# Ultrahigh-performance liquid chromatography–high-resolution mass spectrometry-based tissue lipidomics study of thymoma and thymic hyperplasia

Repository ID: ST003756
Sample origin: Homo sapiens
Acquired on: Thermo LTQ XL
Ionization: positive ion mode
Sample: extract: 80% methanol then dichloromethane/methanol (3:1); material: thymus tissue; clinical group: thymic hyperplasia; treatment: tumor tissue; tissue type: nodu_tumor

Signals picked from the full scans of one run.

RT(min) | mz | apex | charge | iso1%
3.27 | 580.511 | 4.8e3 | 1 | 34
3.29 | 468.475 | 1.4e4 | 1 | 24
3.29 | 134.986 | 9.2e3 | - | -
3.29 | 122.096 | 7.0e3 | - | -
3.31 | 184.169 | 9.7e3 | - | -
3.31 | 159.149 | 6.0e3 | - | -
3.33 | 156.149 | 6.9e3 | - | -
3.35 | 114.091 | 1.3e4 | - | -
3.37 | 698.496 | 9.5e3 | 1 | 50
3.39 | 132.101 | 6.6e4 | - | -
3.39 | 186.043 | 2.4e4 | - | -
3.39 | 110.059 | 1.3e4 | - | -
3.39 | 536.501 | 1.1e4 | 1 | 24
3.39 | 660.423 | 9.1e3 | - | -
3.39 | 448.433 | 3.9e3 | 1 | 34
3.41 | 116.106 | 2.1e4 | - | -
3.41 | 516.423 | 1.8e4 | 1 | 20
3.41 | 420.402 | 5.5e3 | - | -
3.41 | 196.819 | 4.7e3 | - | -
3.43 | 434.373 | 1.9e4 | 1 | 19
3.43 | 415.355 | 7.3e3 | 1 | 35
3.43 | 433.365 | 4.9e3 | - | -
3.43 | 488.392 | 4.0e3 | - | -
3.45 | 115.122 | 6.6e4 | - | -
3.45 | 610.585 | 7.3e3 | 1 | 42
3.47 | 547.517 | 1.1e4 | 1 | 30
3.47 | 194.060 | 5.7e3 | - | -
3.49 | 132.101 | 6.8e4 | - | -
3.49 | 151.096 | 8.5e3 | - | -
3.51 | 130.086 | 1.6e4 | - | -
3.51 | 182.165 | 7.9e3 | - | -
3.53 | 115.122 | 7.7e4 | - | -
3.53 | 111.091 | 6.8e4 | - | -
3.53 | 184.180 | 1.8e4 | - | -
3.53 | 600.553 | 9.0e3 | 1 | 30
3.53 | 112.075 | 5.4e3 | - | -
3.57 | 118.085 | 7.9e4 | - | -
3.57 | 174.160 | 7.7e4 | - | -
3.57 | 145.169 | 5.8e4 | - | -
3.57 | 116.143 | 3.0e4 | - | -
3.59 | 117.138 | 3.1e4 | - | -
3.59 | 141.113 | 1.4e4 | - | -
3.59 | 462.392 | 6.3e3 | 1 | 30
3.63 | 612.161 | 1.4e4 | 1 | 42
3.63 | 141.138 | 1.3e4 | - | -
3.63 | 102.128 | 3.9e3 | - | -
3.65 | 145.169 | 6.4e4 | - | -
3.65 | 126.054 | 8.7e3 | - | -
3.65 | 640.191 | 4.2e3 | 1 | 51
3.65 | 184.073 | 4.0e3 | - | -
3.67 | 111.091 | 6.1e4 | 1 | 5
3.67 | 171.149 | 4.1e4 | - | -
3.71 | 130.158 | 2.5e4 | - | -
3.73 | 498.486 | 1.9e4 | 1 | 28
3.73 | 185.164 | 7.0e3 | - | -
3.73 | 552.193 | 4.9e3 | 1 | 37
3.77 | 111.091 | 6.4e4 | - | -
3.79 | 157.133 | 1.1e4 | - | -
3.83 | 139.122 | 3.1e4 | - | -
3.83 | 125.107 | 2.5e4 | - | -
3.87 | 195.122 | 1.5e4 | - | -
3.87 | 150.112 | 6.3e3 | - | -
3.89 | 460.267 | 9.1e3 | - | -
3.89 | 402.392 | 4.0e3 | - | -
3.91 | 100.111 | 2.2e4 | - | -
3.95 | 111.091 | 6.4e4 | - | -
3.95 | 324.216 | 3.3e4 | - | -
3.99 | 115.122 | 7.2e4 | - | -
3.99 | 196.154 | 5.3e3 | - | -
3.99 | 196.818 | 4.2e3 | - | -
4.03 | 670.466 | 7.7e4 | 1 | 29
4.03 | 358.367 | 2.3e4 | - | -
4.03 | 726.527 | 8.3e3 | 1 | 37
4.05 | 429.404 | 7.0e4 | - | -
4.05 | 600.552 | 5.1e3 | 1 | 38
4.07 | 151.061 | 4.2e3 | - | -
4.08 | 118.086 | 7.3e4 | - | -
4.08 | 115.122 | 6.1e4 | - | -
4.08 | 776.228 | 4.5e3 | 1 | 67
4.10 | 624.602 | 4.6e4 | 1 | 25
4.12 | 547.518 | 3.4e4 | 1 | 25
4.18 | 469.362 | 5.0e3 | - | -
4.20 | 118.086 | 7.1e4 | - | -
4.20 | 115.122 | 5.8e4 | - | -
4.20 | 447.381 | 3.0e4 | - | -
4.22 | 325.219 | 4.8e3 | - | -
4.24 | 118.086 | 7.6e4 | - | -
4.24 | 115.122 | 6.5e4 | - | -
4.24 | 111.091 | 6.1e4 | - | -
4.26 | 132.101 | 6.6e4 | - | -
4.28 | 504.438 | 7.2e3 | 1 | 34
4.32 | 196.823 | 4.9e3 | - | -
4.34 | 802.592 | 7.0e3 | 1 | 54
4.36 | 118.086 | 7.4e4 | - | -
4.37 | 132.101 | 6.8e4 | - | -
4.37 | 592.575 | 1.4e4 | 1 | 30
4.39 | 512.444 | 1.4e4 | - | -
4.39 | 572.558 | 4.3e3 | - | -
4.41 | 512.541 | 4.2e4 | 1 | 38
4.41 | 512.467 | 3.6e4 | 1 | 36
4.41 | 512.479 | 3.5e4 | - | -
4.41 | 512.530 | 2.8e4 | - | -
4.41 | 513.464 | 1.0e4 | - | -
4.41 | 512.386 | 5.8e3 | - | -
4.43 | 528.532 | 1.2e4 | 1 | 31
4.43 | 612.534 | 4.1e3 | - | -
4.43 | 731.735 | 4.1e3 | - | -
4.44 | 366.372 | 2.4e4 | 1 | 15
4.44 | 128.127 | 1.2e4 | - | -
4.44 | 128.378 | 5.1e3 | - | -
4.44 | 513.446 | 4.7e3 | 2 | 49
4.44 | 513.852 | 4.4e3 | 1 | 39
4.44 | 128.252 | 4.0e3 | - | -
4.44 | 429.279 | 4.0e3 | - | -
4.46 | 513.518 | 2.9e4 | 1 | 11
4.46 | 705.720 | 2.1e4 | 1 | 50
4.46 | 283.741 | 8.9e3 | - | -
4.46 | 357.383 | 7.7e3 | - | -
4.46 | 411.429 | 5.8e3 | 1 | 33
4.46 | 198.710 | 5.6e3 | - | -
4.46 | 198.706 | 4.9e3 | - | -
4.46 | 513.451 | 4.6e3 | - | -
4.46 | 794.830 | 4.3e3 | - | -
4.48 | 340.356 | 5.8e4 | 1 | 16
4.48 | 679.705 | 4.2e4 | 1 | 42
4.48 | 512.462 | 3.0e4 | - | -
4.48 | 512.544 | 1.9e4 | 1 | 35
4.48 | 512.433 | 1.2e4 | 1 | 24
4.48 | 196.821 | 9.4e3 | - | -
4.48 | 800.577 | 5.1e3 | 1 | 46
4.49 | 512.473 | 3.2e4 | 1 | 35
4.49 | 512.535 | 3.0e4 | 1 | 35
4.49 | 198.714 | 6.1e3 | - | -
4.51 | 273.493 | 6.7e3 | - | -
4.51 | 210.196 | 4.5e3 | - | -
4.53 | 111.091 | 6.2e4 | - | -
4.53 | 385.414 | 9.2e3 | - | -
4.58 | 802.591 | 7.5e3 | 1 | 45
4.60 | 118.086 | 7.7e4 | - | -
4.60 | 167.154 | 4.2e3 | - | -
4.62 | 123.055 | 3.9e4 | - | -
4.62 | 464.371 | 5.4e3 | 1 | 42
4.64 | 804.550 | 5.3e3 | 1 | 55
4.64 | 102.125 | 4.2e3 | - | -
4.64 | 359.370 | 4.0e3 | - | -
4.67 | 118.086 | 7.6e4 | - | -
4.69 | 638.616 | 5.1e3 | 1 | 34
4.71 | 429.404 | 7.2e4 | - | -
4.71 | 115.122 | 6.5e4 | 1 | 4
4.71 | 116.143 | 3.8e4 | - | -
4.71 | 698.496 | 1.5e4 | 1 | 41
4.71 | 533.501 | 5.8e3 | 1 | 43
4.71 | 670.464 | 5.1e3 | 1 | 54
4.73 | 145.169 | 7.0e4 | - | -
4.73 | 117.138 | 3.0e4 | - | -
4.73 | 388.392 | 3.9e3 | - | -
4.75 | 143.154 | 1.8e4 | - | -
4.75 | 158.117 | 4.9e3 | - | -
4.77 | 496.506 | 1.3e4 | 1 | 25
4.79 | 115.122 | 6.1e4 | 1 | 4
4.81 | 132.101 | 6.2e4 | - | -
4.81 | 528.496 | 1.8e4 | 1 | 33
4.81 | 138.054 | 8.4e3 | - | -
4.81 | 385.344 | 5.4e3 | 1 | 35
4.83 | 544.455 | 6.8e4 | 1 | 21
4.83 | 516.424 | 2.7e4 | 1 | 22
4.83 | 392.286 | 1.2e4 | - | -
4.83 | 726.527 | 7.6e3 | 1 | 48
4.83 | 196.818 | 4.8e3 | - | -
4.85 | 780.551 | 2.4e4 | 1 | 34
4.87 | 141.113 | 1.3e4 | - | -
4.93 | 125.107 | 2.5e4 | - | -
4.93 | 628.584 | 1.1e4 | 1 | 34
4.95 | 548.519 | 3.8e4 | 1 | 25
4.95 | 123.055 | 3.6e4 | - | -
4.95 | 416.371 | 4.7e3 | - | -
4.98 | 196.154 | 6.6e3 | - | -
4.98 | 123.091 | 5.2e3 | - | -
5.02 | 686.553 | 9.0e3 | 1 | 31
5.02 | 680.664 | 6.5e3 | 1 | 37
5.06 | 574.532 | 1.9e4 | 1 | 27
5.06 | 103.122 | 1.1e4 | - | -
5.06 | 686.179 | 8.9e3 | 1 | 52
5.06 | 280.162 | 7.7e3 | - | -
5.06 | 714.210 | 4.4e3 | 1 | 53
5.08 | 115.122 | 6.6e4 | - | -
5.08 | 324.216 | 3.4e4 | - | -
5.08 | 642.498 | 1.3e4 | 1 | 40
5.14 | 228.149 | 4.4e3 | - | -
5.16 | 526.517 | 6.5e4 | 1 | 19
5.16 | 626.212 | 6.1e3 | 1 | 34
5.18 | 117.138 | 3.0e4 | - | -
5.18 | 830.566 | 2.5e4 | 1 | 48
5.20 | 111.091 | 5.7e4 | 1 | 4
5.20 | 754.535 | 9.7e3 | 1 | 44
5.22 | 104.106 | 2.0e4 | - | -
5.22 | 668.514 | 7.5e3 | 1 | 32
5.22 | 704.519 | 4.7e3 | 1 | 52
5.25 | 196.817 | 4.7e3 | - | -
5.27 | 116.143 | 3.9e4 | - | -
5.27 | 158.117 | 4.1e3 | - | -
5.29 | 121.122 | 7.6e4 | - | -
5.29 | 145.169 | 7.3e4 | - | -
5.29 | 132.101 | 7.0e4 | - | -
5.29 | 171.149 | 4.2e4 | - | -
5.29 | 470.418 | 4.8e3 | - | -
5.31 | 175.163 | 6.6e3 | - | -
5.35 | 754.557 | 4.2e3 | 1 | 42
5.37 | 698.497 | 4.9e4 | 1 | 28
5.37 | 144.101 | 1.3e4 | - | -
5.41 | 1058.681 | 7.0e4 | 1 | 47
5.43 | 369.351 | 6.9e4 | 1 | 17
5.43 | 1153.717 | 2.2e4 | 1 | 58
5.43 | 430.407 | 1.2e4 | - | -
5.43 | 159.149 | 5.3e3 | - | -
5.43 | 1170.741 | 4.3e3 | 1 | 41
5.45 | 826.592 | 9.0e3 | 1 | 46
5.45 | 672.538 | 5.5e3 | 1 | 41
5.47 | 117.138 | 3.2e4 | - | -
5.47 | 856.582 | 5.5e3 | 1 | 63
5.47 | 628.584 | 4.7e3 | 1 | 45
5.48 | 145.169 | 7.6e4 | - | -
5.48 | 788.519 | 1.3e4 | 1 | 53
5.50 | 510.486 | 2.2e4 | 1 | 32
5.50 | 820.782 | 6.9e3 | 1 | 69
5.50 | 704.564 | 4.5e3 | - | -
5.52 | 338.341 | 2.7e4 | - | -
5.52 | 406.916 | 8.5e3 | - | -
5.52 | 272.937 | 8.0e3 | - | -
5.54 | 384.934 | 2.8e4 | - | -
5.54 | 265.008 | 2.1e4 | - | -
5.54 | 487.038 | 1.7e4 | 1 | 11
5.54 | 378.999 | 1.4e4 | - | -
5.54 | 221.060 | 1.4e4 | - | -
5.54 | 356.939 | 1.1e4 | - | -
5.54 | 223.148 | 9.6e3 | - | -
5.54 | 307.054 | 5.6e3 | - | -
5.54 | 305.078 | 5.2e3 | - | -
5.54 | 623.605 | 4.7e3 | 1 | 39
5.54 | 231.970 | 4.6e3 | - | -
5.54 | 265.195 | 4.5e3 | - | -
5.54 | 259.965 | 4.2e3 | - | -
5.56 | 115.122 | 6.5e4 | - | -
5.56 | 384.346 | 4.7e4 | 1 | 14
5.56 | 267.982 | 2.9e4 | - | -
5.56 | 146.165 | 2.3e4 | - | -
5.56 | 150.112 | 9.2e3 | - | -
5.56 | 806.607 | 7.2e3 | 1 | 55
5.56 | 294.981 | 6.8e3 | - | -
5.56 | 105.042 | 5.6e3 | - | -
5.56 | 318.942 | 4.9e3 | - | -
5.56 | 490.918 | 4.3e3 | - | -
5.56 | 494.968 | 3.9e3 | - | -
5.57 | 283.018 | 1.1e4 | - | -
5.57 | 122.080 | 9.6e3 | - | -
5.57 | 196.819 | 7.7e3 | - | -
5.57 | 224.956 | 5.9e3 | - | -
5.57 | 518.912 | 5.9e3 | - | -
5.57 | 398.986 | 5.4e3 | - | -
5.57 | 339.344 | 5.1e3 | - | -
5.57 | 488.392 | 5.0e3 | 1 | 29
5.57 | 721.643 | 4.2e3 | 1 | 40
5.57 | 191.085 | 4.1e3 | - | -
5.59 | 677.557 | 1.5e4 | 1 | 38
5.59 | 494.564 | 6.0e3 | 1 | 38
5.61 | 832.582 | 2.6e4 | 1 | 50
5.61 | 114.065 | 7.9e3 | - | -
5.61 | 1064.667 | 6.6e3 | 1 | 64
5.61 | 198.707 | 6.2e3 | - | -
5.62 | 111.091 | 5.7e4 | - | -
5.64 | 1042.685 | 2.4e4 | 1 | 55
5.64 | 1059.712 | 1.1e4 | 1 | 47
5.64 | 146.173 | 4.6e3 | - | -
5.64 | 810.578 | 4.2e3 | - | -
5.64 | 194.117 | 4.1e3 | - | -
5.64 | 131.117 | 4.0e3 | - | -
5.66 | 556.527 | 5.6e3 | 1 | 33
5.66 | 554.512 | 4.7e3 | - | -
5.68 | 196.820 | 7.3e3 | - | -
5.68 | 738.503 | 4.4e3 | 1 | 51
5.70 | 111.091 | 5.4e4 | - | -
5.70 | 896.627 | 2.1e4 | 1 | 48
5.70 | 228.196 | 3.9e3 | - | -
5.71 | 600.590 | 4.7e3 | - | -
5.73 | 369.351 | 5.8e4 | 1 | 17
5.73 | 466.533 | 2.8e4 | 1 | 23
5.73 | 386.376 | 4.1e3 | - | -
5.77 | 544.455 | 1.9e4 | - | -
5.79 | 519.428 | 4.0e3 | 1 | 39
5.81 | 115.122 | 5.3e4 | - | -
5.81 | 111.091 | 5.3e4 | - | -
5.81 | 902.573 | 4.7e4 | 1 | 43
5.82 | 118.085 | 7.5e4 | - | -
5.82 | 628.491 | 1.0e4 | 1 | 52
5.82 | 556.563 | 9.0e3 | 1 | 33
5.88 | 880.631 | 9.6e3 | 1 | 67
5.88 | 196.814 | 7.6e3 | - | -
5.88 | 198.704 | 4.7e3 | - | -
5.90 | 540.392 | 4.0e3 | - | -
5.91 | 540.565 | 1.6e4 | 1 | 39
5.91 | 540.610 | 6.4e3 | 1 | 38
5.91 | 540.682 | 5.5e3 | 1 | 38
5.91 | 540.427 | 5.3e3 | - | -
5.91 | 540.388 | 4.4e3 | 3 | 56
5.91 | 540.355 | 4.3e3 | 3 | 95
5.93 | 198.708 | 5.2e3 | - | -
5.95 | 764.519 | 2.5e4 | 1 | 50
5.95 | 832.581 | 1.9e4 | 1 | 47
5.95 | 196.817 | 1.0e4 | 3 | 21
5.95 | 135.135 | 9.8e3 | - | -
5.95 | 541.496 | 9.6e3 | 2 | 35
5.95 | 135.386 | 4.7e3 | - | -
5.95 | 541.475 | 4.5e3 | - | -
5.97 | 541.551 | 2.3e4 | 1 | 14
5.97 | 768.550 | 6.8e3 | 1 | 48
5.97 | 198.710 | 4.9e3 | - | -
5.98 | 540.521 | 7.9e4 | 1 | 17
5.98 | 540.549 | 6.1e4 | 1 | 25
5.98 | 540.553 | 3.8e4 | 1 | 40
5.98 | 273.493 | 5.3e3 | - | -
6.00 | 567.551 | 5.5e3 | - | -
6.02 | 196.819 | 7.8e3 | - | -
6.03 | 1040.670 | 4.6e4 | 1 | 53
6.03 | 540.590 | 9.4e3 | - | -
6.03 | 852.555 | 5.8e3 | 1 | 60
6.05 | 734.575 | 2.4e4 | 1 | 41
6.05 | 566.547 | 1.2e4 | - | -
6.05 | 524.502 | 4.8e3 | 1 | 30
6.07 | 196.821 | 8.2e3 | - | -
6.07 | 668.558 | 8.2e3 | 1 | 50
6.09 | 536.185 | 7.8e3 | 1 | 46
6.09 | 536.147 | 6.4e3 | 1 | 37
6.09 | 536.142 | 4.9e3 | 1 | 48
6.10 | 111.091 | 5.7e4 | - | -
6.10 | 123.055 | 3.7e4 | - | -
6.10 | 240.180 | 9.0e3 | - | -
6.10 | 564.194 | 7.5e3 | 1 | 43
6.10 | 540.156 | 6.8e3 | 1 | 31
6.12 | 145.169 | 7.3e4 | - | -
6.12 | 878.571 | 9.7e3 | 1 | 48
6.14 | 719.567 | 2.0e4 | 1 | 49
6.16 | 132.101 | 6.6e4 | - | -
6.16 | 136.061 | 4.0e3 | - | -
6.16 | 114.110 | 3.9e3 | - | -
6.18 | 283.299 | 3.0e4 | 1 | 11
6.18 | 241.252 | 2.8e4 | 1 | 10
6.20 | 631.493 | 7.5e3 | 1 | 39
6.21 | 760.509 | 1.4e4 | 1 | 38
6.23 | 309.314 | 5.5e3 | - | -
6.25 | 113.107 | 7.5e4 | - | -
6.25 | 740.520 | 3.7e4 | 1 | 33
6.25 | 266.284 | 1.6e4 | - | -
6.27 | 544.455 | 2.2e4 | 1 | 31
6.27 | 632.606 | 4.2e3 | 1 | 47
6.29 | 878.617 | 3.7e4 | 1 | 40
6.31 | 572.486 | 1.7e4 | 1 | 32
6.31 | 714.504 | 5.7e3 | 1 | 50
6.31 | 686.553 | 4.1e3 | - | -
6.33 | 196.822 | 5.1e3 | - | -
6.35 | 763.637 | 9.5e3 | 1 | 42
6.35 | 522.595 | 8.3e3 | - | -
6.35 | 531.349 | 4.6e3 | - | -
6.37 | 115.122 | 5.4e4 | - | -
6.37 | 556.527 | 1.2e4 | 1 | 35
6.37 | 1041.701 | 8.5e3 | 1 | 54
6.38 | 1024.676 | 5.9e4 | 1 | 41
6.38 | 770.567 | 1.0e4 | 1 | 47
6.40 | 576.548 | 5.6e4 | 1 | 28
6.40 | 832.583 | 4.3e4 | 1 | 48
6.40 | 858.596 | 1.1e4 | 1 | 46
6.40 | 582.506 | 9.6e3 | 1 | 29
6.42 | 436.341 | 7.5e4 | - | -
6.42 | 429.404 | 7.1e4 | 1 | 16
6.42 | 132.101 | 6.9e4 | - | -
6.42 | 115.122 | 5.5e4 | - | -
6.42 | 660.637 | 1.6e4 | 1 | 42
6.42 | 530.346 | 1.5e4 | - | -
6.42 | 187.126 | 4.9e3 | - | -
6.42 | 554.474 | 4.3e3 | 1 | 34
6.44 | 116.070 | 1.9e4 | - | -
6.44 | 125.070 | 4.7e3 | - | -
6.46 | 113.107 | 7.8e4 | - | -
6.46 | 145.169 | 7.6e4 | - | -
6.46 | 792.587 | 1.1e4 | 1 | 51
6.46 | 460.267 | 8.3e3 | 1 | 29
6.48 | 324.216 | 3.4e4 | 1 | 10
6.48 | 437.344 | 1.4e4 | - | -
6.50 | 196.154 | 5.4e3 | - | -
6.54 | 602.563 | 8.0e3 | 1 | 54
6.55 | 510.486 | 5.6e4 | 1 | 19
6.55 | 670.531 | 1.8e4 | 1 | 37
6.55 | 555.544 | 1.4e4 | 1 | 30
6.61 | 773.536 | 7.5e4 | 1 | 33
6.63 | 704.598 | 2.7e4 | 1 | 28
6.63 | 907.514 | 9.9e3 | 1 | 48
6.63 | 766.571 | 7.2e3 | 1 | 46
6.63 | 685.563 | 6.8e3 | 1 | 36
6.63 | 1066.828 | 6.3e3 | 2 | 155
6.63 | 198.710 | 5.6e3 | - | -
6.63 | 703.861 | 4.1e3 | 2 | 84
